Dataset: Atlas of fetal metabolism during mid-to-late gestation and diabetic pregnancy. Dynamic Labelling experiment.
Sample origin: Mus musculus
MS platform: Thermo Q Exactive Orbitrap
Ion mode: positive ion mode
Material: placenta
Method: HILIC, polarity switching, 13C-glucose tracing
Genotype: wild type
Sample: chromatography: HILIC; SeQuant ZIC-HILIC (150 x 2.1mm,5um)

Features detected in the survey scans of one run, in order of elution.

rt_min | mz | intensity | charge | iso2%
7.57 | 258.074 | 2.6e4 | - | -
7.57 | 232.082 | 2.5e4 | - | -
7.57 | 163.061 | 2.3e4 | - | -
7.57 | 167.034 | 2.0e4 | - | -
7.57 | 499.161 | 2.0e4 | - | -
7.57 | 146.980 | 2.0e4 | - | -
7.57 | 259.092 | 1.4e4 | - | -
7.57 | 855.531 | 1.3e4 | - | -
7.57 | 124.039 | 1.3e4 | - | -
7.57 | 144.113 | 1.2e4 | - | -
7.57 | 151.039 | 1.1e4 | - | -
7.57 | 84.081 | 9.3e3 | - | -
7.62 | 134.064 | 3.7e4 | - | -
7.62 | 202.071 | 3.7e4 | - | -
7.62 | 344.065 | 3.4e4 | - | -
7.62 | 884.189 | 3.4e4 | - | -
7.62 | 635.134 | 3.2e4 | - | -
7.62 | 178.123 | 3.1e4 | - | -
7.62 | 246.181 | 3.0e4 | - | -
7.62 | 126.091 | 2.4e4 | - | -
7.62 | 603.143 | 2.2e4 | - | -
7.62 | 112.108 | 2.1e4 | - | -
7.62 | 361.171 | 1.9e4 | - | -
7.62 | 234.043 | 1.8e4 | - | -
7.62 | 118.050 | 1.7e4 | - | -
7.62 | 387.152 | 1.7e4 | - | -
7.62 | 204.032 | 1.6e4 | - | -
7.62 | 380.118 | 1.4e4 | - | -
7.62 | 296.060 | 1.3e4 | - | -
7.62 | 111.081 | 9.2e3 | - | -
7.68 | 268.102 | 7.2e4 | - | -
7.68 | 238.092 | 7.1e4 | - | -
7.68 | 172.060 | 5.8e4 | - | -
7.68 | 220.081 | 5.0e4 | - | -
7.68 | 323.144 | 4.7e4 | - | -
7.68 | 128.071 | 3.4e4 | - | -
7.68 | 637.134 | 3.2e4 | - | -
7.68 | 276.118 | 3.1e4 | - | -
7.68 | 179.048 | 2.9e4 | - | -
7.68 | 198.089 | 2.4e4 | - | -
7.68 | 288.119 | 2.1e4 | - | -
7.68 | 161.128 | 1.9e4 | - | -
7.68 | 161.136 | 1.8e4 | - | -
7.68 | 219.047 | 1.6e4 | - | -
7.68 | 248.112 | 1.5e4 | - | -
7.68 | 260.073 | 1.3e4 | - | -
7.68 | 137.065 | 9.9e3 | - | -
7.68 | 139.050 | 7.6e3 | - | -
7.73 | 212.086 | 9.4e4 | - | -
7.73 | 212.084 | 9.2e4 | - | -
7.73 | 159.113 | 6.0e4 | - | -
7.73 | 686.097 | 5.5e4 | - | -
7.73 | 245.113 | 3.3e4 | - | -
7.73 | 326.237 | 3.1e4 | - | -
7.73 | 212.108 | 2.7e4 | - | -
7.73 | 272.171 | 2.4e4 | - | -
7.73 | 244.165 | 1.9e4 | - | -
7.73 | 315.157 | 1.7e4 | - | -
7.73 | 157.097 | 1.2e4 | - | -
7.73 | 234.185 | 1.1e4 | - | -
7.78 | 101.060 | 9.9e4 | - | -
7.78 | 100.076 | 9.9e4 | - | -
7.78 | 149.057 | 8.5e4 | - | -
7.78 | 266.123 | 7.0e4 | - | -
7.78 | 204.134 | 5.8e4 | - | -
7.78 | 85.029 | 5.3e4 | - | -
7.78 | 175.071 | 4.8e4 | - | -
7.78 | 252.107 | 3.6e4 | - | -
7.78 | 460.192 | 3.5e4 | - | -
7.78 | 427.150 | 3.1e4 | - | -
7.78 | 361.182 | 3.0e4 | - | -
7.78 | 226.037 | 2.2e4 | - | -
7.78 | 190.025 | 2.1e4 | - | -
7.78 | 249.144 | 2.1e4 | - | -
7.78 | 87.079 | 1.8e4 | - | -
7.78 | 673.348 | 1.5e4 | - | -
7.78 | 145.061 | 1.5e4 | - | -
7.78 | 196.060 | 1.3e4 | - | -
7.78 | 154.086 | 1.3e4 | - | -
7.78 | 122.081 | 1.2e4 | - | -
7.83 | 471.103 | 7.4e4 | - | -
7.83 | 212.105 | 6.9e4 | - | -
7.83 | 503.129 | 6.7e4 | - | -
7.83 | 203.113 | 6.5e4 | - | -
7.83 | 568.183 | 6.1e4 | 1 | -
7.83 | 364.063 | 5.4e4 | - | -
7.83 | 227.113 | 4.0e4 | - | -
7.83 | 441.147 | 3.9e4 | - | -
7.83 | 363.135 | 3.5e4 | - | -
7.83 | 272.076 | 3.3e4 | - | -
7.83 | 673.189 | 3.3e4 | - | -
7.83 | 135.022 | 3.1e4 | - | -
7.83 | 150.076 | 2.9e4 | - | -
7.83 | 148.050 | 2.8e4 | - | -
7.83 | 326.030 | 2.3e4 | - | -
7.83 | 160.097 | 1.2e4 | - | -
7.83 | 274.035 | 9.4e3 | - | -
7.83 | 215.102 | 9.3e3 | - | -
7.89 | 315.079 | 7.2e4 | - | -
7.89 | 597.123 | 6.3e4 | - | -
7.89 | 306.129 | 4.1e4 | - | -
7.89 | 100.051 | 3.3e4 | - | -
7.89 | 332.038 | 3.3e4 | - | -
7.89 | 293.098 | 3.3e4 | - | -
7.89 | 546.201 | 3.1e4 | - | -
7.89 | 168.069 | 3.0e4 | - | -
7.89 | 116.107 | 2.8e4 | - | -
7.89 | 316.076 | 2.7e4 | - | -
7.89 | 525.111 | 2.7e4 | - | -
7.89 | 190.014 | 2.0e4 | - | -
7.94 | 119.058 | 9.3e4 | - | -
7.94 | 471.139 | 9.3e4 | - | -
7.94 | 175.108 | 8.1e4 | - | -
7.94 | 189.098 | 3.8e4 | - | -
7.94 | 146.081 | 3.5e4 | - | -
7.94 | 186.123 | 3.4e4 | - | -
7.94 | 337.196 | 2.3e4 | - | -
7.94 | 73.040 | 2.2e4 | - | -
7.94 | 111.044 | 1.4e4 | - | -
7.94 | 531.134 | 1.4e4 | - | -
7.94 | 139.075 | 9.2e3 | - | -
7.99 | 164.091 | 5.6e4 | - | -
7.99 | 421.110 | 5.6e4 | - | -
7.99 | 246.156 | 3.8e4 | - | -
7.99 | 177.100 | 2.3e4 | - | -
7.99 | 184.273 | 2.2e4 | - | -
7.99 | 330.072 | 2.0e4 | - | -
7.99 | 158.092 | 1.8e4 | - | -
7.99 | 306.092 | 1.3e4 | - | -
8.05 | 115.087 | 9.6e4 | - | -
8.05 | 74.024 | 9.4e4 | - | -
8.05 | 148.067 | 7.8e4 | - | -
8.05 | 114.055 | 6.2e4 | - | -
8.05 | 252.063 | 6.0e4 | - | -
8.05 | 192.024 | 5.5e4 | - | -
8.05 | 425.043 | 4.0e4 | - | -
8.05 | 408.233 | 3.8e4 | - | -
8.05 | 133.097 | 3.7e4 | - | -
8.05 | 130.097 | 2.8e4 | - | -
8.05 | 157.061 | 2.8e4 | - | -
8.05 | 246.079 | 2.8e4 | - | -
8.05 | 80.973 | 2.5e4 | - | -
8.05 | 166.063 | 2.3e4 | - | -
8.05 | 276.166 | 1.9e4 | - | -
8.05 | 454.101 | 1.8e4 | - | -
8.05 | 387.189 | 1.6e4 | - | -
8.05 | 122.096 | 1.4e4 | - | -
8.05 | 108.081 | 8.8e3 | - | -
8.10 | 86.097 | 9.2e4 | - | -
8.10 | 218.150 | 8.2e4 | - | -
8.10 | 113.000 | 7.2e4 | - | -
8.10 | 378.014 | 4.5e4 | - | -
8.10 | 356.031 | 3.7e4 | - | -
8.10 | 345.105 | 3.6e4 | - | -
8.10 | 141.066 | 2.3e4 | - | -
8.10 | 160.074 | 2.0e4 | - | -
8.10 | 338.073 | 1.7e4 | - | -
8.10 | 123.080 | 1.2e4 | - | -
8.15 | 88.112 | 6.8e4 | - | -
8.15 | 279.093 | 6.2e4 | - | -
8.15 | 480.099 | 5.7e4 | - | -
8.15 | 457.167 | 2.8e4 | - | -
8.15 | 507.110 | 2.7e4 | - | -
8.15 | 183.873 | 2.4e4 | - | -
8.15 | 106.087 | 1.6e4 | - | -
8.15 | 71.072 | 1.3e4 | - | -
8.15 | 355.074 | 1.3e4 | - | -
8.15 | 71.071 | 8.9e3 | - | -
8.20 | 360.149 | 8.7e4 | - | -
8.20 | 284.032 | 7.9e4 | - | -
8.20 | 298.096 | 7.5e4 | - | -
8.20 | 146.982 | 6.2e4 | - | -
8.20 | 351.211 | 6.0e4 | - | -
8.20 | 325.112 | 4.2e4 | - | -
8.20 | 482.196 | 3.3e4 | - | -
8.20 | 504.178 | 3.2e4 | - | -
8.20 | 144.102 | 3.0e4 | - | -
8.20 | 381.078 | 2.6e4 | - | -
8.20 | 112.116 | 2.5e4 | - | -
8.20 | 541.186 | 2.5e4 | - | -
8.20 | 417.142 | 2.3e4 | - | -
8.20 | 548.169 | 2.3e4 | - | -
8.20 | 163.060 | 2.1e4 | - | -
8.20 | 264.089 | 1.6e4 | - | -
8.20 | 329.005 | 9.7e3 | - | -
8.26 | 260.074 | 7.9e4 | - | -
8.26 | 263.049 | 6.8e4 | - | -
8.26 | 198.037 | 6.2e4 | - | -
8.26 | 178.008 | 6.1e4 | - | -
8.26 | 374.095 | 4.6e4 | - | -
8.26 | 186.159 | 4.3e4 | - | -
8.26 | 361.073 | 3.7e4 | - | -
8.26 | 384.114 | 3.7e4 | - | -
8.26 | 98.060 | 3.2e4 | - | -
8.26 | 366.024 | 2.7e4 | - | -
8.26 | 190.107 | 2.7e4 | - | -
8.26 | 145.069 | 2.3e4 | - | -
8.26 | 476.159 | 2.2e4 | - | -
8.26 | 251.049 | 2.2e4 | - | -
8.26 | 173.081 | 2.0e4 | - | -
8.26 | 146.024 | 1.2e4 | - | -
8.26 | 114.119 | 9.1e3 | - | -
8.31 | 340.027 | 1.1e5 | 1 | -
8.31 | 88.076 | 9.5e4 | - | -
8.31 | 195.002 | 9.4e4 | - | -
8.31 | 560.077 | 7.7e4 | - | -
8.31 | 194.028 | 7.3e4 | - | -
8.31 | 238.091 | 7.1e4 | - | -
8.31 | 214.014 | 6.2e4 | - | -
8.31 | 148.033 | 6.2e4 | - | -
8.31 | 378.069 | 5.7e4 | - | -
8.31 | 271.103 | 5.5e4 | - | -
8.31 | 148.071 | 4.1e4 | - | -
8.31 | 271.035 | 4.0e4 | - | -
8.31 | 285.119 | 3.7e4 | - | -
8.31 | 270.100 | 3.1e4 | - | -
8.31 | 140.011 | 3.0e4 | - | -
8.31 | 428.176 | 2.4e4 | - | -
8.31 | 228.037 | 2.2e4 | - | -
8.31 | 134.081 | 2.0e4 | - | -
8.31 | 248.160 | 1.8e4 | - | -
8.31 | 473.137 | 1.7e4 | - | -
8.31 | 582.059 | 1.6e4 | - | -
8.31 | 112.076 | 1.4e4 | - | -
8.31 | 117.066 | 1.2e4 | - | -
8.36 | 264.039 | 4.8e4 | - | -
8.36 | 172.072 | 4.1e4 | - | -
8.36 | 176.066 | 3.9e4 | - | -
8.36 | 298.101 | 3.8e4 | - | -
8.36 | 549.079 | 2.9e4 | - | -
8.36 | 450.156 | 2.7e4 | - | -
8.36 | 527.069 | 2.5e4 | - | -
8.36 | 276.055 | 2.5e4 | - | -
8.36 | 350.155 | 2.4e4 | - | -
8.36 | 324.045 | 2.2e4 | - | -
8.36 | 593.086 | 1.8e4 | - | -
8.36 | 188.055 | 1.5e4 | - | -
8.36 | 420.162 | 1.4e4 | - | -
8.36 | 328.124 | 1.3e4 | - | -
8.36 | 178.071 | 1.1e4 | - | -
8.36 | 187.107 | 1.1e4 | - | -
8.36 | 118.088 | 7.9e3 | - | -
8.41 | 175.082 | 8.1e4 | - | -
8.41 | 292.102 | 7.9e4 | - | -
8.41 | 282.118 | 6.0e4 | - | -
8.41 | 347.024 | 3.6e4 | - | -
8.41 | 245.061 | 3.4e4 | - | -
8.41 | 308.063 | 3.2e4 | - | -
8.41 | 304.099 | 3.2e4 | - | -
8.41 | 182.057 | 2.8e4 | - | -
8.41 | 360.059 | 2.5e4 | - | -
8.41 | 431.072 | 1.9e4 | - | -
8.41 | 128.953 | 1.4e4 | - | -
8.41 | 339.069 | 1.4e4 | - | -
8.41 | 250.998 | 1.1e4 | - | -
8.41 | 546.149 | 9.2e3 | - | -
8.47 | 97.029 | 6.4e4 | - | -
8.47 | 284.052 | 3.8e4 | - | -
8.47 | 90.055 | 3.0e4 | - | -
8.47 | 213.015 | 2.6e4 | - | -
8.47 | 255.064 | 2.0e4 | - | -
8.47 | 249.063 | 1.5e4 | - | -
8.47 | 357.055 | 1.1e4 | - | -
8.47 | 247.093 | 1.1e4 | - | -
8.47 | 384.220 | 9.9e3 | - | -
8.52 | 639.071 | 9.5e4 | - | -
8.52 | 450.017 | 8.8e4 | - | -
8.52 | 234.024 | 7.0e4 | - | -
8.52 | 100.022 | 6.1e4 | - | -
8.52 | 180.087 | 4.5e4 | - | -
8.52 | 136.048 | 3.9e4 | - | -
8.52 | 213.040 | 3.8e4 | - | -
8.52 | 195.016 | 3.7e4 | - | -
8.52 | 395.108 | 3.6e4 | - | -
8.52 | 841.104 | 3.5e4 | - | -
8.52 | 661.052 | 2.3e4 | - | -
8.52 | 141.113 | 2.0e4 | - | -
8.52 | 249.998 | 1.6e4 | - | -
8.52 | 187.018 | 1.4e4 | - | -
8.52 | 226.180 | 1.2e4 | - | -
8.52 | 127.112 | 8.9e3 | - | -
8.52 | 121.101 | 8.1e3 | - | -
8.58 | 405.008 | 9.0e4 | - | -
8.58 | 819.122 | 8.8e4 | - | -
8.58 | 239.031 | 8.3e4 | - | -
8.58 | 293.097 | 7.1e4 | - | -
8.58 | 126.055 | 5.3e4 | - | -
8.58 | 142.086 | 3.7e4 | - | -
8.58 | 652.051 | 3.6e4 | - | -
8.58 | 616.044 | 3.2e4 | - | -
8.58 | 855.065 | 2.4e4 | - | -
8.58 | 257.042 | 2.3e4 | - | -
8.58 | 145.133 | 2.3e4 | - | -
8.58 | 426.990 | 2.2e4 | - | -
8.58 | 422.035 | 2.0e4 | - | -
8.58 | 372.189 | 1.9e4 | - | -
8.58 | 625.113 | 1.8e4 | - | -
8.58 | 221.021 | 1.8e4 | - | -
8.58 | 506.012 | 1.7e4 | - | -
8.58 | 124.039 | 1.5e4 | - | -
8.58 | 442.184 | 1.5e4 | - | -
8.58 | 210.107 | 1.5e4 | - | -
8.58 | 259.092 | 1.5e4 | - | -
8.58 | 398.128 | 1.5e4 | - | -
8.58 | 96.045 | 1.4e4 | - | -
8.58 | 157.097 | 1.2e4 | - | -
8.58 | 471.999 | 1.2e4 | - | -
8.58 | 230.095 | 1.0e4 | - | -
8.58 | 173.137 | 1.0e4 | - | -
8.58 | 222.112 | 8.6e3 | - | -
8.58 | 319.124 | 7.4e3 | - | -
8.58 | 288.118 | 7.3e3 | - | -
8.63 | 748.296 | 6.8e4 | 1 | -
8.63 | 561.196 | 6.0e4 | - | -
8.63 | 123.044 | 4.0e4 | - | -
8.63 | 274.091 | 3.2e4 | - | -
8.63 | 296.063 | 2.9e4 | - | -
8.63 | 637.134 | 2.4e4 | - | -
8.63 | 314.084 | 2.1e4 | - | -
8.63 | 145.061 | 1.9e4 | - | -
8.63 | 770.278 | 1.8e4 | - | -
8.63 | 309.094 | 1.7e4 | - | -
8.63 | 306.048 | 1.4e4 | - | -
8.63 | 186.221 | 1.3e4 | - | -
8.63 | 108.045 | 1.3e4 | - | -
8.63 | 212.061 | 1.2e4 | - | -
8.63 | 799.045 | 1.1e4 | - | -
8.63 | 206.066 | 1.1e4 | - | -
8.63 | 330.058 | 9.5e3 | - | -
8.63 | 567.215 | 9.3e3 | - | -
8.63 | 290.098 | 9.2e3 | - | -
8.63 | 472.607 | 8.7e3 | - | -
8.63 | 183.101 | 7.7e3 | - | -
8.63 | 127.050 | 7.6e3 | - | -
8.63 | 181.122 | 7.4e3 | - | -
8.63 | 155.070 | 7.3e3 | - | -
8.63 | 231.134 | 6.8e3 | - | -
8.68 | 212.105 | 8.2e4 | - | -
8.68 | 639.122 | 5.4e4 | 1 | -
8.68 | 272.087 | 4.7e4 | - | -
8.68 | 242.078 | 4.4e4 | - | -
8.68 | 187.071 | 4.2e4 | - | -
8.68 | 771.088 | 3.5e4 | - | -
8.68 | 278.086 | 3.1e4 | - | -
8.68 | 438.207 | 3.0e4 | 1 | -
8.68 | 329.200 | 2.7e4 | - | -
8.68 | 262.150 | 2.5e4 | - | -
8.68 | 422.223 | 2.0e4 | - | -
8.68 | 292.113 | 1.8e4 | - | -
8.68 | 179.048 | 1.3e4 | - | -
8.68 | 366.210 | 1.1e4 | - | -
8.68 | 153.066 | 9.2e3 | - | -
8.68 | 171.138 | 8.6e3 | - | -
8.68 | 139.050 | 8.4e3 | - | -
8.68 | 338.143 | 7.4e3 | - | -
8.73 | 890.125 | 1.0e5 | - | -
8.73 | 279.685 | 4.1e4 | 2 | -
8.73 | 546.027 | 4.0e4 | - | -
8.73 | 710.073 | 3.9e4 | - | -
8.73 | 315.079 | 3.6e4 | - | -
8.73 | 912.107 | 2.2e4 | - | -
8.73 | 296.097 | 1.8e4 | - | -
8.73 | 128.107 | 1.1e4 | - | -
8.73 | 231.026 | 1.0e4 | - | -
8.73 | 198.123 | 8.1e3 | - | -
8.73 | 196.081 | 7.1e3 | - | -
8.79 | 250.050 | 9.9e4 | 1 | -
8.79 | 204.134 | 8.0e4 | - | -
8.79 | 273.144 | 6.0e4 | - | -
8.79 | 297.174 | 5.5e4 | - | -
8.79 | 234.144 | 4.6e4 | - | -
8.79 | 189.123 | 2.9e4 | - | -
8.79 | 261.155 | 2.7e4 | - | -
8.79 | 275.171 | 2.6e4 | - | -
8.79 | 277.139 | 2.2e4 | - | -
8.79 | 756.171 | 2.0e4 | - | -
8.79 | 364.993 | 1.6e4 | - | -
8.79 | 519.175 | 1.4e4 | - | -
8.79 | 312.175 | 1.4e4 | - | -
8.79 | 325.092 | 1.4e4 | - | -
8.79 | 225.123 | 1.3e4 | - | -
8.79 | 347.166 | 1.2e4 | - | -
8.79 | 142.019 | 1.1e4 | - | -
8.79 | 143.118 | 1.1e4 | - | -
8.79 | 137.096 | 9.6e3 | - | -
8.79 | 271.143 | 8.0e3 | - | -
8.84 | 137.046 | 9.4e4 | - | -
8.84 | 232.140 | 8.6e4 | - | -
8.84 | 343.011 | 7.7e4 | - | -
8.84 | 527.157 | 6.7e4 | 1 | -
8.84 | 325.112 | 5.6e4 | - | -
8.84 | 466.019 | 5.2e4 | - | -
8.84 | 268.102 | 4.9e4 | - | -
8.84 | 349.053 | 4.9e4 | - | -
8.84 | 730.236 | 4.5e4 | 1 | -
8.84 | 490.072 | 3.7e4 | - | -
8.84 | 142.020 | 2.9e4 | - | -
8.84 | 469.104 | 2.7e4 | - | -
8.84 | 520.252 | 2.4e4 | - | -
8.84 | 74.097 | 2.0e4 | - | -
